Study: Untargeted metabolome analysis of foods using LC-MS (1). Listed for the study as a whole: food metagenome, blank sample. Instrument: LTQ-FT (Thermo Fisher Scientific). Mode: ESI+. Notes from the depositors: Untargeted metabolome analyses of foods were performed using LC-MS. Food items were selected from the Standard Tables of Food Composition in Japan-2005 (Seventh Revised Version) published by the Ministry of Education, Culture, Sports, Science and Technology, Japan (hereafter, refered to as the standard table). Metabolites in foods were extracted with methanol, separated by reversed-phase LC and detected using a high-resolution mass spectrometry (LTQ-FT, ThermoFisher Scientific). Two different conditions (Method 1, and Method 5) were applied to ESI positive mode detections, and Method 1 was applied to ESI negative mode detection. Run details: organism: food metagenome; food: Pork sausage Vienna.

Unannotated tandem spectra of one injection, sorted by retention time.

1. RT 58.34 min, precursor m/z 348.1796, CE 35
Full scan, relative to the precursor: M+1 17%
Mass	330.1983	330.9908
RA	1000	19

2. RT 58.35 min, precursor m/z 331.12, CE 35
Mass	211.1032	225.1257	227.0604	238.1270	243.1374	253.1545	271.1531	281.0820	299.1696	313.2318
RA	462	744	431	758	337	748	427	605	921	1000

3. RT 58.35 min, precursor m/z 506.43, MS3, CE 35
Mass	162.8693	181.0516	266.6705	299.3990	311.4154	447.2932
RA	27	23	18	13	53	1000

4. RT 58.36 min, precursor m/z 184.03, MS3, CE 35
Mass	85.8581	124.7687
RA	1000	94

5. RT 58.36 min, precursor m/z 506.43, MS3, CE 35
Mass	163.0791	180.9922	267.3278	311.3589	323.4331	447.2801	448.4094	497.6024
RA	12	17	11	43	12	1000	161	19

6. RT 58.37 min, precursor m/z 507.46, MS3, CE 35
Mass	387.1527	447.3392	448.4106
RA	11	77	1000

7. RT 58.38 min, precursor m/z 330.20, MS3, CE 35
Mass	111.9582	134.9814	168.0126	187.1700	199.1243	201.1145	227.1453	229.0504	245.1855	312.2729
RA	98	139	47	46	54	62	1000	58	46	302

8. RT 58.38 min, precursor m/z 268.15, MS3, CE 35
Mass	212.0138	252.2293
RA	1000	83

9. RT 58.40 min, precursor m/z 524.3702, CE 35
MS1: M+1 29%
Mass	184.0997	492.3566	506.4404
RA	116	13	1000

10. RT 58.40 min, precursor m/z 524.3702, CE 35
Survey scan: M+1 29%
Mass	184.0606	184.9242	258.2371	259.0762	322.2719	404.2764	481.3649	506.4805	507.5450
RA	199	14	23	16	18	15	17	732	1000

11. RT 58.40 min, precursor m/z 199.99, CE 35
Mass	78.9939	123.1474	125.9344	154.1073	155.0223	158.9111	182.1361
RA	13	16	17	23	13	1000	101

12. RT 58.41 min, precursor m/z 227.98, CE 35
Mass	114.1187	131.0901	182.1580	186.8541	209.0609	210.0628	211.1081	216.1369
RA	22	10	16	1000	77	103	24	18

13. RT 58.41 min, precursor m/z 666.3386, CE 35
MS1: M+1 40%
Mass	212.9966	263.9340	310.2507	483.3901	531.9968	586.9852	630.2938	634.3150	647.6506	648.5823
RA	48	30	1000	16	15	39	31	26	44	47

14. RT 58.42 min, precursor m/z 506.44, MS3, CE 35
Mass	128.6094	239.9900	311.3067	447.4043
RA	16	11	64	1000

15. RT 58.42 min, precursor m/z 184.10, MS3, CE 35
Mass	86.0265	94.6374	125.0158
RA	549	161	1000

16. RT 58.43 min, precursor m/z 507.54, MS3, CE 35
Mass	163.0526	293.7899	311.4666	312.4306	323.5010	327.0181	431.9459	447.4099	448.4294	468.9931
RA	61	16	19	19	19	13	27	160	1000	16

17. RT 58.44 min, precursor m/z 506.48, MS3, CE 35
Mass	163.1200	165.9800	181.0428	240.3250	311.4106	312.5454	323.4062	446.6182	447.3435	448.4175
RA	33	24	26	20	26	15	19	67	1000	478

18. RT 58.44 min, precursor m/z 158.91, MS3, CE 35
Mass	96.8029	112.8517	114.8050	117.8076	120.6540	129.0641
RA	1000	78	142	39	163	125

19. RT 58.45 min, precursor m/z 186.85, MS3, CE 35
Mass	96.9198	102.2711	107.1082	114.7431	116.9205	124.8348	143.0010	145.8131
RA	298	387	626	682	233	1000	585	759

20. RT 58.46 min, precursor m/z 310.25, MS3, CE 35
Mass	97.9829	125.9241	171.2930	176.8016	195.0869	213.2535
RA	150	400	52	115	487	1000

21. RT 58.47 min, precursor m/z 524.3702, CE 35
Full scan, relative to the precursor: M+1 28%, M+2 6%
Mass	184.0410	506.4567
RA	108	1000

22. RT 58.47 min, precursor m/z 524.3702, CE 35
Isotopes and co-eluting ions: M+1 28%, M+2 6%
Mass	183.9917	404.8154	431.3339	448.4501	481.2286	493.4164	506.4464	507.4827	512.4678
RA	149	21	15	13	13	26	503	1000	38

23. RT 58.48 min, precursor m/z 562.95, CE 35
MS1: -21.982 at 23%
Mass	411.2165	439.3041	475.2717	479.2345	527.1987	533.6304	544.1530	544.9019	553.5825	554.4666
RA	611	277	665	548	315	502	422	1000	337	383

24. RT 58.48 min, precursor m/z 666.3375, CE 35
Mass	213.1226	310.2847	435.3113	492.3029	567.9792	578.8511	634.4778	638.3524	647.1216	656.9664
RA	41	1000	32	25	37	36	30	29	48	36

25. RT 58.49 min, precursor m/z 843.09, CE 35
Mass	381.7022	585.2759	633.2726	651.9748	709.4628	767.6962	781.3155	818.6498	824.1455	832.9166
RA	172	88	315	282	167	141	221	1000	188	243

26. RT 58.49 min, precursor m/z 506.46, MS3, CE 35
Mass	162.9738	311.3551	323.4431	447.3837
RA	35	47	11	1000

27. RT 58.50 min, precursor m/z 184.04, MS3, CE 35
Mass	85.9300	166.1215
RA	1000	190

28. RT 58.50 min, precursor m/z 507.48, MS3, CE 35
Mass	155.9585	162.8783	311.6348	312.8381	324.3728	378.2377	447.5832	448.4258	463.0517	477.4151
RA	29	30	13	34	29	11	260	1000	16	35

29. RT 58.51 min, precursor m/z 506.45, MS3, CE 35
Mass	162.7341	165.9580	180.9286	266.9093	267.5346	311.5054	447.3447	448.3733
RA	17	23	11	13	22	22	1000	733

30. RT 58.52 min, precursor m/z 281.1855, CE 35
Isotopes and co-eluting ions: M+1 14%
Mass	152.0420	153.0808	159.1219	199.0648	201.1970	216.1484	218.1680	234.1503	235.1916	263.1609
RA	25	28	22	20	104	20	363	1000	69	21

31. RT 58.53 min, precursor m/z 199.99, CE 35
Mass	158.8868	182.0383
RA	1000	11

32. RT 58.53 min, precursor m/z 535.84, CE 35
Mass	270.9509	331.3639	377.9050	422.4045	423.7132	435.4270	438.8967	482.4703	517.6567	520.5381
RA	247	491	252	293	230	322	208	338	1000	196

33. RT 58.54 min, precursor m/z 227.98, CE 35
Mass	186.8723	210.1204	211.1967
RA	1000	82	17

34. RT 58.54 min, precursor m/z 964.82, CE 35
Mass	618.5772	657.2977	769.2258	812.5772	833.8982	900.0748	900.8126	928.3406	935.2277	955.6775
RA	467	255	406	245	503	312	259	1000	364	572

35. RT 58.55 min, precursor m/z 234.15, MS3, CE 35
Mass	124.0657	140.0939	159.1052	161.1449	175.1296	176.1779	201.0871	202.0803	216.1582	217.2109
RA	136	191	504	318	126	116	1000	378	247	352

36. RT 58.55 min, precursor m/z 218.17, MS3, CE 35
Mass	83.9227	106.9013	121.1187	133.2593	136.0737	137.2495	138.1314	145.1929	161.8607	201.1579
RA	86	72	123	92	182	468	811	256	90	1000

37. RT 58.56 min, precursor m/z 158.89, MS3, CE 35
Mass	96.8106	114.7215	128.9023
RA	1000	447	39

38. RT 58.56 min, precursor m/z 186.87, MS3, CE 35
Mass	114.6807	124.8131	135.8392	142.9149	145.8647	163.8790
RA	145	422	130	881	1000	223

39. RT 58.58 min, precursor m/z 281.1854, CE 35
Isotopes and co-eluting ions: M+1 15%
Mass	152.0069	153.0150	199.0997	201.0935	216.1969	217.2330	218.1602	234.1883	235.2319	263.0929
RA	22	14	15	72	15	16	368	1000	77	29

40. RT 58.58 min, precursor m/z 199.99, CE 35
Mass	97.1277	97.9744	107.9624	156.0262	159.0092	177.0805	179.8050	182.0257	182.8353
RA	30	18	26	15	1000	11	14	63	35

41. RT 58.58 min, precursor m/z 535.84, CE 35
Mass	265.2743	394.7081	409.2117	446.0386	475.4184	500.2718	515.0710	517.1840	518.7653	523.4154
RA	190	187	173	289	253	511	251	556	1000	375

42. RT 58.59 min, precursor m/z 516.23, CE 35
Mass	282.1424	388.3757	403.1946	430.1539	431.4004	435.2090	444.1257	479.9199	484.1469	497.7595
RA	479	600	1000	429	459	745	434	468	430	628

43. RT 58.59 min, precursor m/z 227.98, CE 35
Mass	96.9034	146.9641	149.0853	169.1743	181.2239	186.8430	192.1478	200.0665	210.0906	210.9638
RA	26	23	30	91	68	1000	52	36	288	78

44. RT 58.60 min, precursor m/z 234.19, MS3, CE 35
Mass	109.9512	124.0433	140.0236	147.0514	159.1206	161.0747	201.0784	202.1588	216.1613	217.0826
RA	308	138	221	179	738	305	1000	338	352	331

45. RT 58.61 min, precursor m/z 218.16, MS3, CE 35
Mass	95.0551	121.0379	136.0525	137.0493	138.1191	145.0186	159.1187	173.1496	190.1894	201.1899
RA	94	75	106	433	1000	166	162	137	73	596

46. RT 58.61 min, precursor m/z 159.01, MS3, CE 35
Mass	96.7730	114.8336	117.7626
RA	1000	227	115

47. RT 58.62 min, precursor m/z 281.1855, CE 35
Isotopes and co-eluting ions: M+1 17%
Mass	140.0822	152.1038	153.0379	198.9223	201.1628	216.1367	218.1524	234.1378	235.0292	263.0007
RA	13	46	15	22	50	15	329	1000	75	25

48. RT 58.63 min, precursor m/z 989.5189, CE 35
Mass	426.3351	444.5461	462.5068	570.5005	606.3890	624.0463	624.6624	768.4189	786.4683	971.4393
RA	192	273	215	143	353	172	166	263	1000	567

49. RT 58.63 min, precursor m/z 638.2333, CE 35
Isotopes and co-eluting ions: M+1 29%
Mass	319.3581	457.4561	463.3603	464.2800	532.4311	576.3939	578.4155	579.4540	584.1558	620.4837
RA	88	101	958	625	88	61	1000	98	87	480

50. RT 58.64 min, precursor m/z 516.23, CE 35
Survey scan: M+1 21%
Mass	282.2356	311.1372	384.9799	403.4481	449.0289	475.1191	480.0777	494.3010	498.1828	500.2277
RA	377	402	489	943	295	487	596	865	1000	627

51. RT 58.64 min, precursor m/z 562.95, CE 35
Mass	264.1254	295.1366	327.3656	329.2103	417.2246	451.8988	501.6970	520.2386	526.0648	527.3367
RA	281	547	320	556	533	750	267	328	316	1000

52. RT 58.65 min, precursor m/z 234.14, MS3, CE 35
Mass	109.9627	140.0433	159.0537	161.1888	173.8671	192.1695	201.1692	202.2252	216.2416	217.2340
RA	160	240	782	191	275	138	1000	180	202	239

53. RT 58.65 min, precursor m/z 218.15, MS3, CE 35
Mass	95.0125	107.0419	118.9774	136.0128	136.9916	138.0878	145.0804	159.0841	173.1122	201.0542
RA	86	147	118	221	401	689	313	181	114	1000

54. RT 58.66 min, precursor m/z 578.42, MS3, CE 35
Mass	397.3728	463.3174	464.2903	519.5027	532.3696	533.6421	534.3207	535.4330	550.2810	560.5281
RA	110	1000	112	31	44	48	214	106	112	37

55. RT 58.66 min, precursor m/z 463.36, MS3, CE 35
Mass	282.1329	283.2166	304.2155	390.3027	404.2565	418.4929	419.4987	445.1923	446.3010	449.4136
RA	1000	459	310	271	329	160	158	174	170	138

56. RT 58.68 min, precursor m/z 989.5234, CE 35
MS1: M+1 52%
Mass	428.0562	485.4847	588.1180	606.1575	624.3365	732.3968	738.7626	768.6200	786.3972	971.5747
RA	98	89	79	207	171	131	112	269	1000	718

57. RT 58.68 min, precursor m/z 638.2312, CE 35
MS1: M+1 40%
Mass	282.1742	462.3853	463.3248	464.2849	578.2433	579.4004	584.4855	594.3898	602.3581	620.2401
RA	50	442	1000	710	842	71	40	34	51	318

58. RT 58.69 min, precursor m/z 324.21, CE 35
Mass	212.0591	268.1596
RA	16	1000

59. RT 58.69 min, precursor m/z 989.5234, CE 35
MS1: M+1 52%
Mass	444.3020	606.3983	624.3451	738.4198	768.3914	769.3763	786.3921	787.4977	971.5989	972.6689
RA	393	299	512	244	527	343	1000	611	951	936

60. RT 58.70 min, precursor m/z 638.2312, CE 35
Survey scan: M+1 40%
Mass	462.4405	463.3102	464.2674	465.3457	578.2457	579.3697	580.3769	595.2819	602.6456	621.3882
RA	122	763	1000	432	512	626	119	81	63	426

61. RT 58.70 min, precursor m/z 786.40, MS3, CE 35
Mass	282.3709	300.1518	426.4351	427.3546	444.4824	462.2099	606.3211	617.8035	624.5623	768.5333
RA	523	144	227	183	146	108	746	349	591	1000

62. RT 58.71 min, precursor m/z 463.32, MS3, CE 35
Mass	282.2053	283.2161	297.3439	304.1393	390.2958	404.4013	419.1677	420.3173	436.1293	449.3385
RA	1000	287	90	113	270	251	115	130	170	98

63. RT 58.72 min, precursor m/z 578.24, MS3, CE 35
Mass	304.2285	353.1085	397.1892	463.3305	464.3622	517.4364	532.3831	534.3358	535.3611	550.3443
RA	23	24	71	1000	19	19	28	303	22	48

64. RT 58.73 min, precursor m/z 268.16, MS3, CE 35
Mass	212.1467	252.1937
RA	1000	68

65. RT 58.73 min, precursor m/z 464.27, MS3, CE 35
Mass	282.1810	283.2939	304.2172	305.2160	391.6057	405.1810	421.3067	436.3661	446.2786	447.1859
RA	222	1000	175	185	292	164	112	173	105	181

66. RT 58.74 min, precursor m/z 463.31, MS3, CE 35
Mass	282.1360	283.2277	304.2390	344.3102	390.2253	392.1871	404.2685	435.2115	446.3067	447.3731
RA	1000	737	173	249	490	168	567	183	309	203

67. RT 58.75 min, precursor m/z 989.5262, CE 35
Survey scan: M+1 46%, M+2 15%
Mass	282.3277	408.4662	444.3882	462.3606	606.4670	624.3049	768.4371	786.4698	953.2661	971.4412
RA	103	97	190	146	232	237	445	904	143	1000

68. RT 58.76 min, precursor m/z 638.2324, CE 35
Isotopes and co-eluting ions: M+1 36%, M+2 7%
Mass	462.3023	463.2794	464.2454	536.3544	578.2947	579.3375	590.3460	594.3652	602.3528	620.3768
RA	279	1000	678	33	715	99	29	35	39	374

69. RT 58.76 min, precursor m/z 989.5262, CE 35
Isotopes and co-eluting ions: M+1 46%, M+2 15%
Mass	444.3868	445.3856	606.5818	624.4928	768.3661	769.4362	786.4025	787.3872	971.4719	972.4542
RA	331	172	197	468	449	437	919	644	1000	626

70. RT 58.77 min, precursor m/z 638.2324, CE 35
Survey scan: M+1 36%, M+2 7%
Mass	462.4875	463.3600	464.3016	465.2457	578.3224	579.3311	580.2656	603.2322	620.3194	621.3146
RA	349	980	1000	468	505	561	95	78	192	338

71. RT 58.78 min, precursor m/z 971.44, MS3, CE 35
Mass	361.3270	367.3359	407.6031	444.4255	578.1327	684.7059	768.5257	809.5537	953.4485
RA	179	40	170	389	94	130	1000	139	252

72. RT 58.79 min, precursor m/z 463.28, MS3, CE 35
Mass	282.1814	283.2516	304.2488	390.3672	404.3188	420.3744	436.5337	445.2450	446.5049	449.3573
RA	1000	231	262	279	207	208	115	113	207	148

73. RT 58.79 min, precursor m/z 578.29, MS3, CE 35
Mass	307.0581	397.2142	462.2352	463.4082	464.3189	506.5250	532.4430	534.3913	550.3992	560.4095
RA	30	74	63	1000	59	28	20	284	83	22

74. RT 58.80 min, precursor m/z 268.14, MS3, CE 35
Mass	184.1138	212.1287	252.1879
RA	23	1000	69

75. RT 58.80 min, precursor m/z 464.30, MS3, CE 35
Mass	240.5526	283.1579	299.3444	391.6618	392.4679	405.6091	420.0461	437.4888	447.5943	449.4352
RA	63	1000	214	277	292	103	179	86	119	406

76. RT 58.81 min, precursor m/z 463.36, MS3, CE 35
Mass	282.1128	283.1652	304.2118	390.1605	391.3888	402.2735	405.3261	435.1154	445.4245	446.3589
RA	1000	708	259	303	198	153	226	137	123	137

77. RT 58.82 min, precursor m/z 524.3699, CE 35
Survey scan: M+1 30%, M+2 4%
Mass	184.0531	201.1593	284.1740	354.1332	505.8830	506.5588
RA	104	11	12	14	48	1000

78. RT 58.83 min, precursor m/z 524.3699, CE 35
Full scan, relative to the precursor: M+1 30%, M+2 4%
Mass	184.0779	185.0391	461.2842	494.2102	506.4698	507.5070	509.5528
RA	167	15	18	11	1000	733	12

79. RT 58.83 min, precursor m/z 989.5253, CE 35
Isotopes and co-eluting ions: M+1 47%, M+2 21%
Mass	445.4691	606.4219	624.4648	768.6006	769.5688	786.5199	787.4980	954.6117	971.4425	972.5703
RA	271	172	182	539	531	737	797	170	623	1000

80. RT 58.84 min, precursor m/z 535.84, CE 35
Mass	333.9030	408.9968	423.8265	449.4277	450.3871	466.5263	477.3973	495.3178	517.4027	526.4436
RA	344	502	410	356	1000	569	346	676	906	371

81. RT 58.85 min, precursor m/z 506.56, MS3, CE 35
Mass	311.3853	312.3313	447.3536
RA	52	38	1000

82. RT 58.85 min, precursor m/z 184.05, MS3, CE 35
Mass	59.7568	86.0124	125.0588	137.4130	166.1108
RA	90	1000	377	33	142

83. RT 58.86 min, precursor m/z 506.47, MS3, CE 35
Mass	163.0827	167.0493	268.2508	311.5844	447.3722	448.4129	492.3084
RA	31	10	10	11	1000	646	22

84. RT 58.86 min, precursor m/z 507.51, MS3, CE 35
Mass	162.9124	181.1966	268.1963	447.8548	448.4678	449.4648	479.5298	492.8953
RA	18	18	13	560	1000	28	14	23

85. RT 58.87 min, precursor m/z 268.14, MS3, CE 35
Mass	212.0462	252.1304
RA	1000	62

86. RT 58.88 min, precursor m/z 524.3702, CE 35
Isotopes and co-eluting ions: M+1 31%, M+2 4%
Mass	184.0549	506.3983
RA	92	1000

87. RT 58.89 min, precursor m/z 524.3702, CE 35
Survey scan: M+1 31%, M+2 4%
Mass	183.9618	185.0524	506.4283	507.4455
RA	190	29	1000	761

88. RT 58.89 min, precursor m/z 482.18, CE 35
Mass	161.0141	193.1150	301.2033	347.2740	357.0553	359.1527	421.1781	440.4779	464.3119	465.3090
RA	49	546	122	24	1000	40	17	31	132	92

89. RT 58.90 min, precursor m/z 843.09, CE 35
Mass	462.4964	463.3183	536.4647	639.8820	641.5578	712.8134	766.3270	770.6202	809.1140	830.0662
RA	198	428	205	359	474	169	218	610	246	1000

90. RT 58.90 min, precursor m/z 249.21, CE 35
Mass	100.9716	117.0067	172.9334	174.9922	193.0860	203.2117	217.0427	221.1271	231.0058	234.0521
RA	30	71	1000	52	29	43	81	35	353	22

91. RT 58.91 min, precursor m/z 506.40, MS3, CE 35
Mass	311.4333	393.2758	447.3073
RA	51	14	1000

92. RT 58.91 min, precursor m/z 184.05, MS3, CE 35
Mass	85.9559	125.0377	166.1178
RA	1000	384	145

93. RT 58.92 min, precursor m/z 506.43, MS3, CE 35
Mass	163.0905	166.0878	180.7990	267.8266	311.4115	447.3352	448.3742	475.2241
RA	60	26	17	54	107	1000	618	16

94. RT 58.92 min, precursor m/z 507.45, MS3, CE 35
Mass	151.1252	164.0682	268.0995	311.3348	312.4721	420.2884	447.4370	448.4715	476.1169
RA	60	20	35	11	81	45	105	1000	24

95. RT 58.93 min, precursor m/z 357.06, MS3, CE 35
Mass	125.6867	137.4396	189.2430	193.0783
RA	26	28	20	1000

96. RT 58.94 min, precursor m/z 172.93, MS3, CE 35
Mass	58.8044	114.8415	116.7169
RA	364	801	1000

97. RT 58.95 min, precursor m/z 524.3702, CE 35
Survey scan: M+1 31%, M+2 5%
Mass	184.0707	506.4217
RA	162	1000

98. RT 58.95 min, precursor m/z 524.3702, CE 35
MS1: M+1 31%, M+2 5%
Mass	184.0038	185.1495	506.5045	507.4831
RA	166	35	861	1000

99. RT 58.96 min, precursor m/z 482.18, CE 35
Mass	193.0983	283.1537	301.1611	357.1031	360.4247	402.8439	446.2864	463.4610	464.3395	465.2119
RA	564	27	160	1000	27	24	55	47	73	59

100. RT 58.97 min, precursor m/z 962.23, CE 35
Mass	514.5131	595.0230	637.7465	917.5580
RA	1000	92	363	66

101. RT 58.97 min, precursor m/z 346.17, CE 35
Mass	170.0975	196.0166	243.2151	293.1731	299.9388	302.0425	311.1886	315.0250	328.1438	337.0162
RA	50	45	39	25	28	24	27	32	1000	22

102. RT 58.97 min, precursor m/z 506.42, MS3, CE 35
Mass	162.8752	181.0367	311.3616	323.4808	447.4603
RA	13	11	94	24	1000

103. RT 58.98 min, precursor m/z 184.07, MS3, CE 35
Mass	85.9755	124.9540	166.0336
RA	634	1000	180

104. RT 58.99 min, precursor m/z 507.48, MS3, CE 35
Mass	163.1216	180.9102	312.2996	318.2683	324.2415	362.8257	394.6422	397.3202	447.2714	448.4547
RA	10	15	49	12	12	12	16	11	136	1000

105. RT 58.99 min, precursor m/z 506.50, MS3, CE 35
Mass	181.0739	267.2646	311.4511	416.9363	447.3249	448.3695
RA	54	21	53	24	1000	430

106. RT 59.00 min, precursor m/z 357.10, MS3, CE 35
Mass	132.9754	146.9002	193.1912	295.9850
RA	21	26	1000	59

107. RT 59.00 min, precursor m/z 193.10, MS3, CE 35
Mass	104.8959	117.9213	132.9624	135.1818	136.7095	150.2220	151.3146	161.0007	162.1315	165.0109
RA	153	111	476	103	103	190	12	1000	66	497

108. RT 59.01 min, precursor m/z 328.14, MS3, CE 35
Mass	161.0019	164.0222	168.1073	189.5719	225.0799	242.9715	282.2146	299.2300	300.3145	310.1214
RA	122	65	82	118	206	288	64	56	66	1000

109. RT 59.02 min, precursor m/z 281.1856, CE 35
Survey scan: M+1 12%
Mass	135.9399	152.0740	153.0292	159.0768	199.1427	201.1315	218.1897	234.1674	235.0891	263.1677
RA	13	24	24	23	21	88	360	1000	58	23

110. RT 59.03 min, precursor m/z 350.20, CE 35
Mass	235.2479	285.9867	287.0417	305.3065	315.3017	331.1725	332.3108	333.3104	335.3208
RA	20	11	14	16	12	15	1000	16	12

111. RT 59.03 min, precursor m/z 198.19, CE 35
Mass	80.9837	82.9502	94.9104	97.0107	106.9616	110.8693	121.0472	127.9642	151.9443	180.1686
RA	508	814	477	1000	539	477	544	457	533	903

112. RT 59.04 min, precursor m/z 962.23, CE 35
Mass	339.2409	537.4001	669.1368	705.1891	779.1093	795.5629	926.1403
RA	1000	506	591	271	237	578	999

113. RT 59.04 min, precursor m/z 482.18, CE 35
Mass	193.0791	301.1831	347.1325	357.0569	359.3580	433.4754	444.7832	460.4160	464.1299	465.1634
RA	560	81	38	1000	28	35	38	23	237	65

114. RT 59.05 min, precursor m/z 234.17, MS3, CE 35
Mass	110.1513	124.0979	139.9624	147.2120	159.0521	161.0480	175.1277	201.0838	202.1101	217.2049
RA	249	123	304	130	656	223	172	1000	356	239

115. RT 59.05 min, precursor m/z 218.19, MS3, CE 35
Mass	92.9918	120.9770	136.0649	137.0533	138.1331	145.0468	158.9356	173.1856	190.0608	201.1831
RA	40	157	71	541	1000	293	207	106	178	976

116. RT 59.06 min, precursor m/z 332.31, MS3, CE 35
Mass	134.9322	201.1778	229.1625	236.8626	246.9236	251.4111	283.8384	285.9254	296.3134	314.1989
RA	43	708	1000	71	286	114	144	22	71	393

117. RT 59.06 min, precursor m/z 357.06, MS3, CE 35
Mass	135.1573	162.9993	179.0571	193.0185
RA	141	13	13	1000

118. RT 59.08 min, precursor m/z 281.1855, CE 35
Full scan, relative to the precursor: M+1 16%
Mass	152.0693	153.0940	159.0877	199.1827	201.1829	217.2491	218.1910	234.1779	235.0889	263.1110
RA	33	20	24	31	87	25	341	1000	105	22
